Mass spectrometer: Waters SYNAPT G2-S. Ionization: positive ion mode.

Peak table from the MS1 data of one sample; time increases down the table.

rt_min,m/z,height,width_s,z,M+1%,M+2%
0.29,116.976,4.6e2,24,-,-,-
0.36,414.270,3.8e2,27,-,-,-
0.42,178.910,1.4e2,14,-,-,-
0.69,142.949,1.5e3,25,-,-,-
0.75,130.087,1.7e3,24,-,-,-
0.75,332.094,1.3e3,29,-,-,-
0.75,242.014,1.2e3,29,-,-,-
0.84,228.098,2.1e3,17,-,-,-
0.84,348.069,1.8e3,16,-,-,-
0.84,245.077,1.6e3,12,-,-,-
0.84,112.051,1.6e3,29,-,-,-
0.84,211.107,1.5e3,52,-,-,-
0.84,241.031,1.2e3,24,-,-,-
0.84,171.149,1.1e3,32,-,-,-
0.89,258.981,6.7e2,20,-,-,-
0.89,203.035,6.0e2,28,-,-,-
0.95,217.021,2.0e3,15,-,-,-
0.95,222.074,1.4e3,16,-,-,-
0.95,157.047,8.9e2,20,-,-,-
0.95,218.988,7.0e2,29,-,-,-
0.95,162.077,5.3e2,25,-,-,-
0.95,111.008,5.0e2,37,-,-,-
1.03,157.013,1.7e3,16,-,-,-
1.03,349.139,1.3e3,16,-,-,-
1.03,197.006,1.1e3,20,-,-,-
1.03,163.087,1.0e3,20,-,-,-
1.03,131.951,6.1e2,25,-,-,-
1.03,124.992,5.5e2,25,-,-,-
1.03,341.029,4.4e2,28,-,-,-
1.09,230.103,2.1e3,25,-,-,-
1.09,325.053,2.0e3,28,-,-,-
1.09,367.062,1.4e3,32,-,-,-
1.09,168.030,9.3e2,20,-,-,-
1.09,385.118,8.0e2,25,-,-,-
1.09,230.139,7.8e2,20,-,-,-
1.09,236.017,6.7e2,16,-,-,-
1.09,406.094,5.3e2,28,-,-,-
1.09,188.057,4.3e2,33,-,-,-
1.17,271.140,2.1e3,13,-,-,-
1.17,269.110,1.5e3,21,-,-,-
1.17,303.071,1.4e3,21,-,-,-
1.17,227.139,9.8e2,16,-,-,-
1.17,183.084,6.4e2,25,-,-,-
1.17,222.039,4.9e2,20,-,-,-
1.17,180.065,3.9e2,16,-,-,-
1.23,119.016,2.2e3,20,-,-,-
1.23,288.120,1.9e3,12,-,-,-
1.23,384.186,9.8e2,33,-,-,-
1.23,167.082,9.0e2,20,-,-,-
1.31,136.062,1.7e3,15,-,-,-
1.31,193.930,5.2e2,44,-,-,-
1.31,218.928,4.1e2,23,-,-,-
1.31,153.911,3.7e2,28,-,-,-
1.36,156.138,1.1e3,20,-,-,-
1.36,379.085,8.4e2,31,-,-,-
1.36,242.105,4.5e2,31,-,-,-
1.36,115.967,4.0e2,33,-,-,-
1.36,234.043,3.8e2,15,-,-,-
1.36,177.957,3.6e2,28,-,-,-
1.42,185.093,1.8e3,23,-,-,-
1.42,185.042,1.2e3,23,-,-,-
1.42,252.987,3.3e2,20,-,-,-
1.50,341.048,1.6e3,36,-,-,-
1.50,159.957,5.7e2,23,-,-,-
1.50,339.095,3.9e2,20,-,-,-
1.50,309.180,3.4e2,28,-,-,-
1.56,365.045,1.9e3,13,-,-,-
1.56,167.032,1.8e3,21,-,-,-
1.56,233.113,1.4e3,21,-,-,-
1.56,205.053,1.2e3,21,-,-,-
1.56,195.912,1.0e3,31,-,-,-
1.56,186.056,9.9e2,25,-,-,-
1.56,144.992,7.0e2,40,-,-,-
1.56,141.959,5.2e2,36,-,-,-
1.56,190.933,4.9e2,28,-,-,-
1.56,151.923,4.7e2,28,-,-,-
1.56,182.996,4.6e2,28,-,-,-
1.63,212.104,1.9e3,20,-,-,-
1.63,155.082,1.5e3,16,-,-,-
1.63,289.090,1.1e3,20,-,-,-
1.63,137.988,1.1e3,40,-,-,-
1.63,150.029,1.0e3,12,-,-,-
1.69,413.265,9.1e2,44,-,-,-
1.83,137.071,2.0e3,12,-,-,-
1.83,135.044,1.3e3,20,-,-,-
1.89,163.060,2.1e3,24,-,-,-
1.89,162.022,2.1e3,20,-,-,-
1.89,126.055,2.0e3,17,-,-,-
1.89,205.047,1.9e3,24,-,-,-
1.89,140.070,1.8e3,28,-,-,-
1.89,288.087,1.8e3,12,-,-,-
1.89,443.153,1.6e3,46,-,-,-
1.89,286.071,1.5e3,29,-,-,-
1.89,204.102,1.3e3,29,-,-,-
1.97,178.123,2.1e3,29,-,-,-
1.97,189.124,2.0e3,41,-,-,-
1.97,330.166,1.8e3,21,-,-,-
1.97,322.134,1.7e3,25,-,-,-
1.97,264.123,1.6e3,17,-,-,-
1.97,243.120,1.4e3,17,-,-,-
2.03,253.068,2.0e3,29,-,-,-
2.03,299.107,1.9e3,37,-,-,-
2.03,183.065,1.9e3,32,-,-,-
2.03,120.045,1.9e3,29,-,-,-
2.03,453.098,1.8e3,25,-,-,-
2.03,280.115,1.7e3,24,-,-,-
2.03,119.050,1.6e3,41,-,-,-
2.03,232.097,1.4e3,21,-,-,-
2.03,329.119,1.3e3,29,-,-,-
2.11,411.126,1.8e3,42,-,-,-
2.11,437.103,1.5e3,36,-,-,-
2.11,252.122,1.5e3,41,-,-,-
2.17,471.218,1.9e3,41,-,-,-
2.17,282.132,1.9e3,42,-,-,-
2.17,161.096,1.8e3,37,-,-,-
2.17,467.188,1.5e3,29,-,-,-
2.17,439.119,1.5e3,32,-,-,-
2.17,369.115,1.4e3,37,-,-,-
2.17,246.113,1.2e3,37,-,-,-
2.25,247.095,1.8e3,41,-,-,-
2.25,175.112,1.7e3,32,-,-,-
2.25,177.091,1.4e3,86,-,-,-
2.31,215.124,9.5e2,24,-,-,-
2.37,293.099,1.5e3,32,-,-,-
2.45,263.090,2.0e3,44,-,-,-
2.45,137.096,1.9e3,54,-,-,-
2.45,323.110,1.9e3,29,-,-,-
2.45,139.075,1.9e3,58,-,-,-
2.45,328.119,1.9e3,41,-,-,-
2.45,157.102,1.5e3,44,-,-,-
2.45,131.086,1.5e3,94,-,-,-
2.45,419.091,1.4e3,29,-,-,-
2.45,293.136,1.2e3,25,-,-,-
2.45,255.121,1.0e3,57,-,-,-
2.51,371.131,1.8e3,33,-,-,-
2.51,189.091,1.8e3,45,-,-,-
2.51,251.089,1.7e3,37,-,-,-
2.51,285.114,1.7e3,17,-,-,-
2.51,308.150,1.5e3,36,-,-,-
2.51,351.141,1.2e3,37,-,-,-
2.59,382.120,1.5e3,20,-,-,-
2.59,237.111,1.1e3,52,-,-,-
2.59,123.117,1.1e3,24,-,-,-
2.59,109.102,8.4e2,89,-,-,-
2.65,277.106,1.5e3,32,-,-,-
2.65,253.141,1.4e3,65,-,-,-
2.65,295.152,1.4e3,29,-,-,-
2.65,453.173,1.2e3,37,-,-,-
2.65,393.114,1.1e3,20,-,-,-
2.73,121.101,1.6e3,73,-,-,-
2.73,170.060,1.4e3,49,-,-,-
2.73,201.163,1.1e3,49,-,-,-
2.73,291.121,1.0e3,40,-,-,-
2.73,263.127,7.8e2,57,-,-,-
2.79,121.065,2.0e3,17,-,-,-
2.79,306.135,1.6e3,49,-,-,-
2.79,161.133,1.6e3,29,-,-,-
2.79,159.117,1.6e3,77,-,-,-
2.79,147.117,1.4e3,61,-,-,-
2.79,159.081,9.5e2,54,-,-,-
2.79,183.115,8.9e2,33,-,-,-
2.79,443.130,8.5e2,28,-,-,-
2.79,245.117,5.4e2,45,-,-,-
2.93,421.147,2.0e3,25,-,-,-
2.93,329.211,1.5e3,37,-,-,-
2.93,203.070,1.5e3,57,-,-,-
2.93,445.168,9.5e2,28,-,-,-
2.93,454.212,7.5e2,53,-,-,-
2.99,281.137,1.7e3,33,-,-,-
2.99,238.107,1.4e3,37,-,-,-
2.99,219.100,1.4e3,60,-,-,-
2.99,175.075,9.0e2,53,-,-,-
2.99,283.152,7.4e2,17,-,-,-
3.07,323.146,2.1e3,40,-,-,-
3.07,264.121,1.8e3,17,-,-,-
3.07,173.132,1.2e3,28,-,-,-
3.07,441.138,1.0e3,25,-,-,-
3.07,209.154,7.4e2,32,-,-,-
3.07,245.078,6.6e2,73,-,-,-
3.07,447.123,4.5e2,25,-,-,-
3.13,463.121,1.6e3,28,-,-,-
3.13,405.115,1.4e3,62,-,-,-
3.13,217.122,1.3e3,64,-,-,-
3.13,233.152,1.2e3,45,-,-,-
3.13,239.127,1.0e3,70,-,-,-
3.13,136.932,9.2e2,198,-,-,-
3.21,395.132,2.1e3,17,-,-,-
3.21,122.028,1.7e3,20,-,-,-
3.21,313.113,1.3e3,33,-,-,-
3.21,265.142,1.2e3,20,-,-,-
3.21,411.166,1.0e3,12,-,-,-
3.27,243.119,2.1e3,24,-,-,-
3.27,217.084,1.4e3,20,-,-,-
3.27,337.162,1.3e3,20,-,-,-
3.27,302.141,6.0e2,20,-,-,-
3.27,219.174,5.1e2,15,-,-,-
3.27,229.155,4.9e2,40,-,-,-
3.27,354.132,4.5e2,33,-,-,-
3.32,253.105,2.0e3,24,-,-,-
3.32,188.071,1.9e3,28,-,-,-
